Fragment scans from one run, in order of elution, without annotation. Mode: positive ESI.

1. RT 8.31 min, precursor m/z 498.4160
<peak_mz>137.0085 153.0035 155.0191 171.0141 178.0352 194.0302 221.1025 223.1182 239.1131 246.1342 262.1294 389.2910 391.3060 407.3005 457.3880 475.4002</peak_mz>
<rel>3 19 19 100 1 5 8 14 35 2 2 2 20 3 2 30</rel>

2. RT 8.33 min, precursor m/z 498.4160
<peak_mz>137.0085 153.0035 155.0192 171.0141 178.0353 194.0302 221.1026 223.1182 239.1131 246.1351 262.1293 389.2899 391.3061 407.3012 414.3234 457.3893 475.4002</peak_mz>
<rel>3 18 18 100 2 4 7 14 36 1 2 1 20 3 1 3 32</rel>

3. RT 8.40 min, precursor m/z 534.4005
<peak_mz>82.9268 107.0864 109.1017 135.1171 245.2272 250.2532 262.2530 272.2583 277.2534 280.2638 295.2652 351.2457 351.2896 369.3000 411.3099 504.4801 516.4769 534.4028</peak_mz>
<rel>4 4 3 4 4 11 72 4 9 10 3 6 100 5 28 3 7 8</rel>

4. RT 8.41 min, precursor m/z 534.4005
<peak_mz>95.0863 109.1029 137.0393 259.2428 262.2531 277.2525 280.2621 351.2457 351.2896 379.8053 411.3120 450.1440 534.3970</peak_mz>
<rel>4 3 4 4 48 8 6 6 100 6 29 3 11</rel>

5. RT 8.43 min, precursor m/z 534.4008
<peak_mz>83.0863 189.0457 227.1014 259.2413 262.2529 263.2367 277.2542 280.2644 316.7966 351.2894 369.3016 379.8068 408.3834 411.3113 469.7958 487.8100 534.4005</peak_mz>
<rel>6 5 17 7 58 6 12 10 7 100 12 12 8 26 7 9 17</rel>

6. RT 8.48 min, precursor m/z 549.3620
<peak_mz>59.0499 131.1070 163.0731 177.0884 179.1051 193.1196 207.0992 209.1149 223.1304 239.1247 251.1272 253.1409 269.1358 283.1516 312.6628 315.1783 369.2245 536.7620</peak_mz>
<rel>4 5 31 100 6 10 84 10 51 23 6 81 13 13 4 13 4 4</rel>

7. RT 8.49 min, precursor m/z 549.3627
<peak_mz>59.0500 131.1071 163.0726 163.9748 177.0885 179.1050 193.1203 207.0994 209.1149 223.1307 239.1256 253.1409 269.1357 283.1514 315.1786 325.1968 369.2257 479.8992</peak_mz>
<rel>4 5 36 4 97 10 10 100 9 53 30 86 17 14 15 4 6 4</rel>

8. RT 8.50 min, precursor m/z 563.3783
<peak_mz>59.0498 131.1069 177.0885 193.1198 207.0992 223.1304 251.1251 253.1409 269.1710 283.1514 283.1816 297.1686 299.1834 301.1624 329.1933 369.2243</peak_mz>
<rel>3 4 98 12 100 52 2 75 2 27 2 1 6 3 28 6</rel>

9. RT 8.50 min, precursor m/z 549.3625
<peak_mz>59.0500 82.9359 163.0727 177.0885 179.1040 193.1198 207.0992 209.1150 223.1308 235.9775 239.1255 253.1410 269.1358 283.1513 315.1779 333.7600 369.2294 426.0699</peak_mz>
<rel>5 5 27 96 15 11 100 10 45 4 29 83 22 10 13 13 5 4</rel>

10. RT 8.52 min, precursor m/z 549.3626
<peak_mz>131.1075 163.0728 177.0886 179.1042 193.1196 207.0991 209.1142 223.1104 223.1302 239.1251 251.1258 253.1409 269.1361 283.1510 315.1778 333.7536 369.2262 537.3085</peak_mz>
<rel>6 33 100 15 11 96 12 7 47 28 7 84 17 12 16 16 7 5</rel>

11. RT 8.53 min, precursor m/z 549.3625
<peak_mz>59.0499 163.0726 177.0885 179.1049 193.1195 207.0992 209.1146 223.1303 239.1246 251.1278 253.1406 269.1361 283.1524 315.1777 333.7340 333.7763 455.8987 523.2885</peak_mz>
<rel>6 31 100 11 11 96 9 45 25 4 90 14 9 12 11 10 4 5</rel>

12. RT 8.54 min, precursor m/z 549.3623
<peak_mz>82.9320 163.0731 176.0253 177.0884 179.1037 193.1196 207.0991 209.1143 223.1304 239.1255 253.1407 269.1361 283.1523 315.1766 333.7229 333.7610 352.3270 369.2237</peak_mz>
<rel>4 41 5 100 12 11 97 12 38 17 77 15 9 13 8 14 4 9</rel>

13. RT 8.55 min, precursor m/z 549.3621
<peak_mz>163.0730 177.0885 179.1038 193.1196 207.0991 209.1142 223.1305 239.1252 253.1408 269.1353 283.1514 315.1772 333.7614 342.3317 368.3806 420.9966 449.6775 469.7872</peak_mz>
<rel>31 92 8 10 100 10 51 26 70 15 15 8 14 4 5 5 5 5</rel>

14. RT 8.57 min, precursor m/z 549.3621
<peak_mz>82.9271 122.0662 163.0733 177.0885 179.1044 193.1200 207.0991 209.1144 223.1302 239.1252 253.1412 269.1362 283.1515 312.8152 315.1774 322.0269 333.7693 421.0528</peak_mz>
<rel>7 4 27 100 14 7 87 12 44 19 78 16 10 5 17 5 17 5</rel>

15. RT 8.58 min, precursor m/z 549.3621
<peak_mz>98.8790 163.0728 177.0885 179.1050 193.1198 207.0990 209.1162 223.1304 239.1253 253.1413 269.1364 283.1521 315.1763 333.7518 333.7915 333.8136 369.2252 399.1279</peak_mz>
<rel>5 43 98 13 11 100 10 53 28 79 18 13 12 20 9 8 10 6</rel>

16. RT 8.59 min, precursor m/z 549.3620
<peak_mz>82.9248 163.0730 165.8085 177.0886 193.1193 207.0991 223.1303 239.1256 253.1410 261.1067 269.1354 283.1517 315.1781 329.6644 333.7492 397.1350 399.8566</peak_mz>
<rel>5 33 5 90 11 100 40 27 69 5 15 14 13 5 19 7 5</rel>

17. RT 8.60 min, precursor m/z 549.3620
<peak_mz>82.9328 133.8956 163.0723 177.0885 179.1033 193.1201 207.0991 209.1147 223.1303 239.1255 253.1408 269.1356 283.1503 315.1791 333.7356 333.7747 472.7047 474.9012</peak_mz>
<rel>6 7 33 100 10 13 98 13 51 21 98 19 8 11 16 19 8 7</rel>

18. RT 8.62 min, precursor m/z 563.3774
<peak_mz>59.0500 131.1070 177.0885 193.1192 207.0991 223.1082 223.1302 251.1255 253.1407 283.1519 299.1824 329.1936 333.7456 333.7881 337.1986 369.2251 424.9026 453.2836</peak_mz>
<rel>2 5 97 9 100 2 48 2 78 28 5 19 6 4 2 5 2 2</rel>

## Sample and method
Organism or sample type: Harpagophytum procumbens
Instrument: Orbitrap Fusion
Sample: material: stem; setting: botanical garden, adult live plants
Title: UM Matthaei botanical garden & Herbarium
